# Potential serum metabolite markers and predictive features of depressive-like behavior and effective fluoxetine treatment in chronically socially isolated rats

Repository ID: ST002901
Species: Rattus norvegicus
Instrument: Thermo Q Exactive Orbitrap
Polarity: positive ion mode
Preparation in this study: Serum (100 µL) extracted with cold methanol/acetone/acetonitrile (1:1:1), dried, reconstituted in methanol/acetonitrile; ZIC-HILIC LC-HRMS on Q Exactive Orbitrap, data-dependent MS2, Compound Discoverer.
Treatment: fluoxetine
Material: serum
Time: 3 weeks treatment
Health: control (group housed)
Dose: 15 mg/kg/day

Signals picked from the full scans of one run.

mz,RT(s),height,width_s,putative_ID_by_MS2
132.1017,517,1.0e9,10,C6H14NO2+
86.0962,517,1.6e8,10,C5H12N+
209.0915,517,1.7e7,10,Kynurenine; C10H12N2O3 [M+H]+
159.1124,517,1.0e7,13,C7H15N2O2+
133.0987,517,3.5e6,10,
830.5508,517,2.3e6,16,
138.1154,517,2.1e6,10,
146.0597,517,2.0e6,13,
114.0659,520,4.5e8,10,
130.0971,520,1.9e6,13,C5H12N3O+
341.1558,523,7.8e7,13,
238.0986,523,1.2e7,39,Ketamine; C13H16ClNO [M+H]+
805.6188,523,2.1e6,10,
112.0503,526,3.2e8,10,
455.1875,526,1.1e8,10,C18H27N6O8+
228.0972,526,6.6e7,10,Deoxycytidine; C9H13N3O4 [M+H]+
146.1172,526,3.2e7,10,C7H16NO2+
113.0473,526,4.0e6,10,
807.6341,526,2.9e6,13,
813.6816,530,3.0e7,13,SM 42:2;O2; C47H93N2O6P [M+H]+
811.6662,530,1.7e7,13,SM 42:3;O2; C47H91N2O6P [M+H]+
92.1100,530,1.2e7,13,
809.6505,530,2.7e6,13,
799.6663,530,2.4e6,13,C46H91N2O6P [M+H]+
785.6506,533,3.9e6,13,
787.6659,533,3.6e6,16,
801.6815,533,2.5e6,16,
729.5885,533,2.2e6,10,
703.5737,536,8.0e7,13,
126.0659,536,2.6e7,10,
701.5571,536,9.9e6,13,SM 34:2;O2; C39H77N2O6P [M+H]+
81.0446,536,7.3e6,26,
84.0637,536,6.6e6,17,
731.6041,536,3.6e6,13,C41H84N2O6P+
203.1387,536,3.4e6,13,
188.0703,539,5.1e8,10,
205.0968,539,4.5e8,10,
146.0597,539,4.4e7,10,C9H8NO+
118.0649,539,3.1e7,10,C8H8N+
144.0805,539,2.8e7,10,C10H10N+
258.1077,539,1.9e7,10,
132.0806,539,1.6e7,10,
170.0597,539,1.1e7,10,
106.0861,539,5.1e6,10,
689.5572,539,4.3e6,13,
130.0648,539,4.0e6,10,
608.4636,543,3.2e6,10,
544.3392,546,1.7e8,13,LPC 20:4; C28H50NO7P [M+H]+
83.0602,546,1.5e8,20,
568.3384,546,1.6e7,13,LPC 22:6; C30H50NO7P [M+H]+
184.0729,546,7.3e6,13,C5H15NO4P+
570.3547,546,6.5e6,17,
550.3856,546,5.6e6,13,LPC 20:1; C28H56NO7P [M+H]+
538.3856,546,4.4e6,13,LPC 19:0; C27H56NO7P [M+H]+
548.3702,546,4.1e6,13,
572.3701,546,2.6e6,20,
524.3704,549,3.0e8,17,LPC 18:0; C26H54NO7P [M+H]+
522.3549,549,1.1e8,13,LPC 18:1; C26H52NO7P [M+H]+
510.3546,549,2.8e7,17,
520.3393,553,2.4e8,17,LPC 18:2; C26H50NO7P [M+H]+
518.3226,553,2.1e6,20,C26H49NO7P+
496.3096,553,1.7e6,16,
496.3395,556,4.9e8,16,LPC 16:0; C24H50NO7P [M+H]+
150.0581,556,1.0e8,13,Methionine; C5H11NO2S [M+H]+
133.0316,556,1.8e7,10,C5H9O2S+
494.3235,556,1.7e7,16,
146.0922,556,1.0e7,10,4-guanidinobutanoic acid; C5H11N3O2 [M+H]+
118.0860,556,3.0e6,46,
138.0484,556,2.7e6,13,
482.3236,559,3.4e7,13,
83.0602,563,1.4e8,13,
468.3078,563,2.0e7,10,LPC 14:0; C22H46NO7P [M+H]+
508.3752,563,1.3e7,13,
81.0446,563,7.7e6,42,
186.1121,563,5.8e6,13,C9H16NO3+
100.0755,563,3.9e6,20,
104.1068,563,3.4e6,20,
144.1016,563,3.1e6,10,C7H14NO2+
560.3334,563,2.9e6,13,
510.3918,563,2.6e6,13,
482.3596,566,1.9e7,13,
271.1393,566,1.0e7,13,C11H19N4O4+
248.1486,566,3.0e6,13,CAR 4:0;O; C11H21NO5 [M+H]+
83.0603,569,1.0e8,16,
112.0503,569,6.4e7,10,
244.0921,569,3.6e7,10,
95.0602,569,3.0e6,36,C5H7N2+
536.3334,569,2.6e6,16,
168.0650,569,2.1e6,13,
162.1121,572,5.6e8,13,C7H16NO3+
72.0806,572,2.3e7,10,
198.0967,576,2.1e7,19,
148.0964,576,6.6e6,13,Hydroxyisoleucine; C6H13NO3 [M+H]+
118.0813,576,3.2e6,9,
118.0860,579,6.4e8,9,
72.0807,579,1.2e8,13,
119.0893,579,3.6e7,9,
124.0997,579,3.4e7,9,
261.1436,579,1.7e7,13,C11H21N2O5+
77.0910,579,6.1e6,9,
298.1485,579,5.6e6,9,C11H24NO8+
167.0479,579,5.0e6,13,C4H11N2O3S+
294.1536,579,4.9e6,19,C12H24NO7+
276.1432,579,2.8e6,16,C12H22NO6+
96.0805,579,2.7e6,9,C6H10N+
315.2269,582,3.2e7,10,
158.1103,582,6.5e6,10,
158.1113,582,4.5e6,13,
100.0755,582,4.2e6,58,
119.0158,582,2.4e6,10,
141.1130,582,2.1e6,13,
136.0424,582,2.0e6,10,C4H10NO2S+
158.1172,585,9.5e8,13,C8H16NO2+
159.1144,585,2.9e6,13,
95.0602,592,3.0e6,35,C5H7N2+
131.0813,595,5.6e6,13,C5H11N2O2+
145.1048,598,7.0e7,13,
287.1955,598,3.8e7,13,
713.0647,598,1.3e7,19,
711.0677,598,1.1e7,19,
144.0957,598,6.2e6,13,
144.1075,598,5.7e6,13,
717.0587,598,5.6e6,22,
709.0707,598,5.0e6,19,
144.1063,598,3.7e6,16,
146.1056,598,3.5e6,13,
144.0942,598,2.9e6,13,
144.1092,598,2.0e6,16,
338.0490,598,1.9e6,22,
119.0828,598,1.9e6,13,
261.1801,601,9.3e7,13,
145.0990,601,5.3e6,19,
118.0654,601,4.2e6,16,
118.0860,604,1.7e9,16,
235.1646,604,2.4e8,13,
182.0808,604,1.5e8,13,
119.0893,604,9.6e7,16,
136.0754,604,4.9e7,13,C8H10NO+
165.0542,604,2.8e7,13,
123.0437,604,2.3e7,13,
192.1078,604,1.7e7,13,
130.0859,604,1.6e7,13,
147.0436,604,9.2e6,13,C9H7O2+
132.1016,604,7.3e6,13,
174.0845,604,2.4e6,13,
130.0673,604,2.1e6,13,
121.0642,604,2.1e6,13,C8H9O+
138.0547,607,1.2e8,13,
83.0602,607,8.1e7,19,C4H7N2+
198.0967,607,2.3e7,13,
118.0821,607,1.0e7,16,
255.1331,607,2.5e6,13,
118.0941,607,2.3e6,13,
70.0651,611,1.5e7,10,
257.1464,611,3.4e6,23,
140.0679,611,3.2e6,13,
122.0841,614,4.0e7,10,
116.0748,614,6.2e6,10,
231.1333,614,4.0e6,10,C10H19N2O4+
116.0761,614,2.4e6,10,
116.0705,617,8.3e8,13,C5H10NO2+
70.0651,617,5.9e7,13,
117.0737,617,4.7e7,13,
160.0965,617,1.2e7,13,
104.0702,617,9.1e6,13,
75.0755,617,2.7e6,13,
60.0558,620,2.8e6,16,
105.0738,620,2.3e6,10,
177.1342,620,2.2e6,16,
81.0446,624,7.7e6,32,
132.0765,624,6.0e6,10,
95.0602,624,3.0e6,56,C5H7N2+
104.1068,624,2.3e6,20,C5H14NO+
178.0858,624,1.8e6,13,C10H12NO2+
86.9085,627,3.4e6,13,
141.1132,627,1.8e6,17,
182.0575,634,2.4e6,13,
79.9896,637,4.8e7,13,
84.0635,637,3.4e6,23,
122.9243,640,6.1e7,13,
290.8466,640,3.8e7,13,
206.8855,640,2.7e7,13,
458.7692,640,1.1e7,13,
542.7303,640,8.2e6,13,
374.8077,640,7.2e6,13,
81.9877,640,4.6e6,13,
626.6913,640,4.1e6,13,
710.6523,640,2.6e6,13,
376.8056,640,2.5e6,13,
628.6896,640,2.3e6,13,
712.6506,640,1.7e6,13,
265.1111,644,2.7e6,39,Thiamine; C12H17N4OS [M]+
200.0680,647,1.8e7,13,
100.0755,650,2.9e6,43,C5H10NO+
162.1122,653,1.3e9,16,C7H16NO3+
83.0602,653,8.5e7,46,
323.2167,653,7.0e6,13,
163.1095,653,4.6e6,16,
117.0656,653,2.9e6,13,
103.0388,653,1.7e6,16,C4H7O3+
157.0971,657,2.5e6,16,C7H13N2O2+
247.1394,657,2.2e6,13,C9H19N4O4+
162.1011,657,2.0e6,13,
189.1229,660,2.8e6,13,
83.0602,666,8.4e7,23,
238.0987,666,1.3e7,26,Ketamine; C13H16ClNO [M+H]+
118.0861,666,1.3e7,16,
116.0704,666,4.0e6,13,
144.1017,666,3.5e6,16,
132.1017,666,2.2e6,45,C6H14NO2+
241.1540,666,2.0e6,13,
74.0963,666,1.7e6,29,
126.0217,670,1.7e8,13,C2H8NO3S+
132.0652,670,2.1e7,13,
148.0036,670,2.0e7,10,
229.1542,670,1.1e7,23,C11H21N2O3+
105.0418,670,9.2e6,13,
81.0446,670,7.1e6,23,
90.0548,670,6.8e6,16,
120.0653,670,2.4e6,13,
169.9855,673,3.7e7,13,
176.0291,673,3.3e6,10,
64.0158,676,2.8e8,19,
135.0026,676,2.8e6,45,
64.0159,679,3.0e8,16,
90.0548,679,7.1e7,19,
134.0186,679,4.6e7,13,
132.0030,679,3.1e7,42,
269.9930,679,2.8e7,13,
300.0035,679,2.3e7,13,
120.0653,679,1.2e7,10,
473.9549,679,9.8e6,13,
106.0455,679,8.7e6,39,
405.9675,679,8.4e6,13,
541.9423,679,7.2e6,13,
435.9781,679,7.0e6,13,
367.9907,679,7.0e6,13,
232.0162,679,6.7e6,13,
337.9801,679,6.5e6,13,
503.9654,679,6.2e6,13,
609.9294,679,5.3e6,13,
571.9527,679,4.6e6,13,
677.9165,679,4.6e6,13,
202.0059,679,4.1e6,13,
639.9397,679,3.9e6,13,
745.9041,679,3.2e6,13,
813.8906,679,3.1e6,13,
172.9794,679,2.5e6,39,
165.0324,679,2.5e6,13,
707.9270,679,2.2e6,13,
169.0395,679,1.9e6,13,
295.9416,679,1.8e6,36,
136.0478,682,7.7e6,13,
159.9671,682,1.8e6,39,
64.0159,686,2.7e8,19,
226.9511,686,2.0e8,42,
132.0766,686,1.9e8,13,C4H10N3O2+
90.9765,686,1.2e8,32,
154.0584,686,3.8e7,10,
176.0403,686,3.0e7,13,
312.0146,686,6.8e6,13,
219.0712,686,5.9e6,13,
197.0893,686,4.9e6,13,
376.9410,686,3.6e6,39,
380.0018,686,3.4e6,13,
175.1074,686,2.7e6,13,
116.0704,686,2.6e6,26,
114.0660,686,2.0e6,16,
362.9256,689,5.9e7,39,
430.9130,689,5.9e7,36,
498.9004,689,4.1e7,36,
294.9382,689,4.0e7,39,
566.8876,689,3.2e7,32,
634.8747,689,2.6e7,32,
702.8618,689,1.7e7,32,
770.8490,689,1.3e7,32,
838.8362,689,8.6e6,32,
240.9665,689,6.0e6,39,
444.9284,689,3.8e6,39,
736.8557,689,3.1e6,26,
512.9159,689,3.1e6,36,
580.9031,689,2.8e6,36,
308.9537,689,2.4e6,39,
64.0176,689,2.4e6,29,
648.8903,689,2.3e6,32,
144.1016,689,2.2e6,13,
199.9903,689,1.8e6,36,
716.8775,689,1.7e6,32,
600.8812,689,1.7e6,29,
804.8428,692,3.0e6,26,
668.8682,692,2.6e6,29,
872.8298,692,1.8e6,23,
64.0159,702,1.9e8,23,
281.9930,702,8.4e6,10,
118.0609,702,7.3e6,13,
349.9803,702,4.0e6,10,
417.9676,702,3.9e6,10,
162.0247,702,3.3e6,13,
485.9551,702,3.2e6,10,
553.9424,702,2.2e6,10,
621.9294,702,2.0e6,10,
129.0656,705,5.8e7,13,C5H9N2O2+
214.0059,705,1.1e7,10,
192.0240,705,9.0e6,10,
309.0038,705,4.5e6,13,
132.1017,705,2.8e6,26,C6H14NO2+
90.9765,708,6.2e7,23,
83.0602,712,7.9e7,39,
462.9887,715,2.9e6,10,
230.0952,715,2.4e6,16,Ergothioneine; C9H16N3O2S [M]+
191.0399,718,1.3e8,10,
359.0904,718,1.8e7,10,
327.0142,718,1.4e7,13,
259.0270,718,1.3e7,13,
81.0446,718,6.7e6,39,C4H5N2+
76.0390,718,5.4e6,13,
395.0015,718,4.8e6,10,
252.0770,718,2.9e6,13,
147.0762,721,1.8e8,13,Glutamine; C5H10N2O3 [M+H]+
171.0760,721,1.0e7,13,
337.1085,721,7.1e6,10,
131.0530,721,6.6e6,13,
120.0030,721,5.6e6,10,
151.0475,721,2.7e6,13,
170.0613,721,1.8e6,13,
117.0656,721,1.7e6,10,
166.0530,725,1.1e7,16,Methionine sulfoxide; C5H11NO3S [M+H]+
188.0348,725,5.8e6,16,
210.0167,725,4.0e6,13,
83.0602,728,7.8e7,33,
132.1017,728,3.1e6,23,C6H14NO2+
95.0602,728,2.9e6,42,C5H7N2+
100.0755,728,2.6e6,36,
120.0653,728,2.1e6,52,C4H10NO3+
133.0605,731,3.9e7,13,
150.0135,731,6.5e6,13,
177.0243,731,5.9e6,13,
118.0860,731,5.9e6,29,
116.0704,731,4.1e6,29,
88.0391,731,3.7e6,10,
87.0551,731,1.9e6,13,
106.0497,734,9.8e7,13,C3H7NO3 [M+H]+
212.1001,734,8.9e6,10,
190.1182,734,6.4e6,10,
110.0568,734,4.0e6,13,
60.0446,734,3.1e6,13,
155.0424,734,2.4e6,10,
229.1178,734,2.2e6,13,
173.0917,734,2.1e6,13,C7H13N2O3+
134.0446,741,2.5e6,13,
162.1122,741,1.7e6,23,C7H16NO3+
90.0548,751,2.5e6,46,
205.0815,761,1.0e7,13,Glutamylglycine; C7H12N2O5 [M+H]+
118.0861,761,4.4e6,46,
176.1026,764,8.5e7,13,Citrulline; C6H13N3O3 [M+H]+
83.0602,764,8.5e7,23,
159.0761,764,5.9e7,13,
198.0845,764,2.6e7,13,
81.0447,764,7.1e6,36,
113.0707,764,4.6e6,13,C5H9N2O+
116.0704,764,4.4e6,33,
95.0602,764,3.0e6,239,C5H7N2+
105.0422,764,1.9e6,36,
70.0651,764,1.9e6,13,
144.9819,767,1.9e6,30,
182.9848,771,3.8e6,13,
83.0603,774,6.7e7,40,
100.0755,777,3.6e6,50,
83.0603,781,6.0e7,17,
216.0629,781,3.1e6,13,
276.1185,784,7.1e6,13,C10H18N3O6+
118.0861,787,3.1e6,23,
255.0641,800,4.1e6,10,
632.8158,814,6.9e6,14,
118.0860,814,3.1e6,31,
74.0963,828,1.7e6,57,
83.0602,831,7.9e7,13,
245.1853,834,3.2e6,13,C12H25N2O3+
132.1017,834,2.0e6,34,
258.1095,838,1.9e8,17,C8H21NO6P+
280.0911,838,2.3e7,17,
537.1935,838,9.7e6,17,C16H40N2NaO12P2+
515.2115,838,4.9e6,14,C16H41N2O12P2+
104.1068,838,2.3e6,27,
184.0729,838,1.8e6,17,C5H15NO4P+
83.0602,841,9.0e7,20,
81.0447,844,6.5e6,70,C4H5N2+
118.0860,844,2.9e6,17,
132.1017,844,2.2e6,27,
116.0704,844,2.2e6,179,C5H10NO2+
74.0963,844,1.9e6,13,
90.0548,848,1.8e6,110,
83.0602,854,5.7e7,26,
100.0755,861,3.1e6,67,
118.0861,861,2.5e6,13,
74.0964,861,1.8e6,13,
229.1291,864,1.9e6,17,
245.1854,871,4.0e6,13,C12H25N2O3+
81.0447,874,5.5e6,23,
118.0860,874,2.4e6,23,C5H12NO2+
